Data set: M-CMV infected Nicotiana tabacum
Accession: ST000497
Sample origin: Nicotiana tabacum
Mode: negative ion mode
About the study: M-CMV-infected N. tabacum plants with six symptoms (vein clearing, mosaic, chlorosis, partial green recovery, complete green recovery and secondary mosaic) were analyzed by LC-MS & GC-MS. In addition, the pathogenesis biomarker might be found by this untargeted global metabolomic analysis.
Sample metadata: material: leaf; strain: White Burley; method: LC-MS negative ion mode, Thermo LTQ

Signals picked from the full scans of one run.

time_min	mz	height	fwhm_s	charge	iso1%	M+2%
5.73	802.9	6.0e3	6	-	-	-
5.73	654.8	3.3e3	10	-	-	-
5.73	349.4	2.6e3	4	-	-	-
5.73	93.9	1.7e3	13	-	-	-
5.73	200.2	1.6e3	4	-	-	-
5.73	852.8	1.2e3	4	-	-	-
5.74	407.7	4.7e3	9	-	-	-
5.74	879.7	3.8e3	3	-	-	-
5.74	697.4	3.1e3	5	-	-	-
5.74	691.5	2.8e3	3	-	-	-
5.74	180.1	2.2e3	14	-	-	-
5.74	504.9	2.1e3	4	-	-	-
5.74	201.2	1.6e3	12	-	-	-
5.74	488.7	1.3e3	4	-	-	-
5.75	608.1	5.7e3	8	-	-	-
5.75	795.3	4.6e3	9	-	-	-
5.75	507.6	4.0e3	2	-	-	-
5.75	768.7	3.8e3	4	-	-	-
5.75	385.2	3.5e3	3	-	-	-
5.75	682.1	3.4e3	6	-	-	-
5.75	865.1	2.3e3	3	-	-	-
5.75	892.6	2.0e3	6	-	-	-
5.75	597.8	2.0e3	3	-	-	-
5.75	626.7	1.7e3	6	-	-	-
5.75	733.7	1.6e3	2	-	-	-
5.75	771.8	1.6e3	8	-	-	-
5.75	493.5	1.1e3	6	-	-	-
5.76	233.3	5.0e3	2	-	-	-
5.76	863.2	3.1e3	4	-	-	-
5.76	755.7	2.6e3	6	-	-	-
5.76	415.7	2.0e3	2	-	-	-
5.76	98.0	1.7e3	12	-	-	-
5.76	369.5	1.7e3	9	-	-	-
5.76	611.2	5.3e3	9	-	-	-
5.76	373.6	5.2e3	3	-	-	-
5.76	352.5	4.9e3	2	-	-	-
5.76	579.7	4.8e3	2	-	-	-
5.76	308.4	4.3e3	2	-	-	-
5.76	477.6	4.2e3	49	-	-	-
5.76	788.4	3.1e3	3	-	-	-
5.76	465.3	2.8e3	4	-	-	-
5.76	393.1	2.7e3	5	-	-	-
5.76	714.6	2.6e3	4	-	-	-
5.76	928.1	2.2e3	6	-	-	-
5.76	905.1	1.5e3	4	-	-	-
5.76	546.7	1.4e3	5	-	-	-
5.76	265.3	1.3e3	5	-	-	-
5.77	680.9	4.3e3	4	-	-	-
5.77	605.1	4.2e3	7	-	-	-
5.77	779.6	4.1e3	3	-	-	-
5.77	827.5	3.9e3	5	-	-	-
5.77	775.7	3.8e3	3	-	-	-
5.77	628.7	2.8e3	5	-	-	-
5.77	625.1	2.1e3	5	-	-	-
5.77	697.9	1.7e3	5	-	-	-
5.78	666.9	6.2e3	4	-	-	-
5.78	295.5	5.8e3	3	-	-	-
5.78	652.6	3.7e3	5	-	-	-
5.78	452.6	3.5e3	3	-	-	-
5.78	296.5	2.4e3	3	-	-	-
5.78	277.4	2.3e3	8	-	-	-
5.78	525.7	2.0e3	5	-	-	-
5.79	675.9	4.5e3	5	-	-	-
5.79	364.4	4.3e3	3	-	-	-
5.79	762.8	4.3e3	27	-	-	-
5.79	416.5	3.5e3	4	-	-	-
5.79	148.1	2.6e3	2	-	-	-
5.79	655.6	2.6e3	3	-	-	-
5.79	379.6	2.3e3	4	-	-	-
5.79	934.8	2.2e3	3	-	-	-
5.79	940.4	1.5e3	3	-	-	-
5.79	328.7	5.9e3	2	-	-	-
5.79	876.8	5.6e3	9	-	-	-
5.79	407.4	5.5e3	3	-	-	-
5.79	888.2	5.0e3	10	-	-	-
5.79	723.6	5.0e3	2	1	59	-
5.79	678.6	4.9e3	7	-	-	-
5.79	545.6	4.9e3	10	-	-	-
5.79	837.8	4.5e3	3	-	-	-
5.79	673.6	4.0e3	2	-	-	-
5.79	864.0	3.6e3	4	-	-	-
5.79	777.7	2.6e3	13	-	-	-
5.79	773.0	2.5e3	4	-	-	-
5.79	160.1	2.4e3	6	-	-	-
5.79	895.5	2.3e3	6	-	-	-
5.79	365.3	2.1e3	2	-	-	-
5.79	902.2	1.6e3	5	-	-	-
5.79	249.2	1.4e3	12	-	-	-
5.79	363.4	1.2e3	2	-	-	-
5.80	696.5	4.3e3	7	-	-	-
5.80	672.3	3.0e3	3	-	-	-
5.80	641.6	2.5e3	3	-	-	-
5.80	893.6	2.5e3	9	-	-	-
5.80	689.8	2.4e3	4	-	-	-
5.80	387.6	2.3e3	3	-	-	-
5.80	699.7	2.1e3	3	-	-	-
5.80	787.8	2.1e3	3	-	-	-
5.80	410.9	1.6e3	2	-	-	-
5.80	589.8	1.2e3	5	-	-	-
5.80	756.8	9.2e2	3	-	-	-
5.81	679.6	4.1e3	4	-	-	-
5.81	603.2	3.9e3	4	-	-	-
5.81	395.0	2.9e3	4	-	-	-
5.81	683.6	2.6e3	2	-	-	-
5.81	781.5	2.6e3	3	-	-	-
5.81	351.4	1.8e3	2	-	-	-
5.81	435.2	1.3e3	3	-	-	-
5.81	677.7	5.1e3	6	-	-	-
5.81	653.1	4.3e3	3	1	57	-
5.81	424.5	3.9e3	3	-	-	-
5.81	602.2	3.4e3	6	-	-	-
5.81	601.0	2.9e3	5	-	-	-
5.81	927.3	2.3e3	8	-	-	-
5.81	930.2	2.1e3	2	-	-	-
5.82	301.0	5.1e3	2	-	-	-
5.82	826.3	4.8e3	10	-	-	-
5.82	343.4	3.4e3	3	-	-	-
5.82	877.6	2.8e3	3	-	-	-
5.82	942.1	2.8e3	6	-	-	-
5.82	596.4	2.6e3	4	-	-	-
5.82	503.5	2.5e3	3	-	-	-
5.82	487.6	2.5e3	24	-	-	-
5.82	901.6	2.0e3	2	-	-	-
5.82	686.7	1.9e3	9	-	-	-
5.82	485.5	1.7e3	11	-	-	-
5.82	191.2	1.1e3	4	-	-	-
5.83	729.9	6.3e3	3	-	-	-
5.83	354.5	5.7e3	5	-	-	-
5.83	728.9	5.1e3	3	-	-	-
5.83	688.3	4.2e3	7	-	-	-
5.83	854.3	4.1e3	10	-	-	-
5.83	604.2	3.7e3	5	-	-	-
5.83	610.6	3.6e3	6	-	-	-
5.83	687.5	3.3e3	6	-	-	-
5.83	733.7	2.8e3	6	1	50	-
5.83	801.0	2.7e3	3	-	-	-
5.83	783.7	2.3e3	14	-	-	-
5.83	713.8	1.8e3	4	-	-	-
5.83	553.5	1.6e3	13	-	-	-
5.83	326.4	1.6e3	7	-	-	-
5.84	172.4	6.1e3	3	-	-	-
5.84	177.1	2.8e3	11	-	-	-
5.84	809.5	2.5e3	11	-	-	-
5.84	465.7	2.0e3	6	-	-	-
5.84	197.1	1.4e3	4	-	-	-
5.84	139.1	1.4e3	4	-	-	-
5.84	80.9	1.3e3	5	-	-	-
5.84	156.3	1.0e3	4	-	-	-
5.84	804.1	4.4e3	5	-	-	-
5.84	478.5	4.4e3	4	-	-	-
5.84	389.1	4.2e3	11	-	-	-
5.84	701.8	4.1e3	4	-	-	-
5.84	888.9	4.0e3	7	-	-	-
5.84	689.1	3.6e3	6	-	-	-
5.84	598.0	3.2e3	2	-	-	-
5.84	672.7	2.9e3	3	-	-	-
5.84	395.6	2.4e3	11	-	-	-
5.84	434.5	1.8e3	7	-	-	-
5.84	894.4	1.8e3	2	-	-	-
5.85	702.8	4.5e3	3	1	50	-
5.85	607.8	3.4e3	3	-	-	-
5.85	698.6	2.8e3	3	-	-	-
5.85	891.5	2.6e3	4	-	-	-
5.85	704.5	2.5e3	5	-	-	-
5.85	725.8	2.4e3	8	-	-	-
5.85	409.5	2.2e3	5	-	-	-
5.85	862.9	2.1e3	3	-	-	-
5.85	919.1	2.1e3	4	-	-	-
5.85	705.5	1.9e3	4	-	-	-
5.85	393.7	1.8e3	3	-	-	-
5.86	432.6	6.4e3	3	-	-	-
5.86	167.1	4.1e3	10	-	-	-
5.86	420.8	3.1e3	2	-	-	-
5.86	654.6	2.5e3	3	-	-	-
5.86	763.8	2.4e3	4	-	-	-
5.86	431.3	2.2e3	2	-	-	-
5.86	757.7	1.9e3	5	-	-	-
5.86	550.5	1.8e3	7	-	-	-
5.86	840.0	5.4e3	6	-	-	-
5.86	419.5	5.1e3	27	-	-	-
5.86	917.3	5.0e3	3	-	-	-
5.86	872.4	4.2e3	13	-	-	-
5.86	681.8	4.0e3	5	-	-	-
5.86	692.5	3.9e3	4	-	-	-
5.86	710.6	3.4e3	3	-	-	-
5.86	691.5	3.4e3	4	-	-	-
5.86	892.5	2.9e3	5	-	-	-
5.86	671.9	2.6e3	7	-	-	-
5.86	480.5	2.2e3	3	-	-	-
5.86	411.6	2.0e3	2	-	-	-
5.86	435.5	1.1e3	3	-	-	-
5.87	828.4	5.0e3	13	-	-	-
5.87	433.5	4.8e3	3	-	-	-
5.87	609.5	3.6e3	3	-	-	-
5.87	407.7	3.4e3	4	-	-	-
5.87	908.1	3.3e3	10	-	-	-
5.87	871.4	2.5e3	5	-	-	-
5.87	729.6	2.5e3	4	-	-	-
5.87	643.5	2.2e3	5	-	-	-
5.87	815.9	2.2e3	10	-	-	-
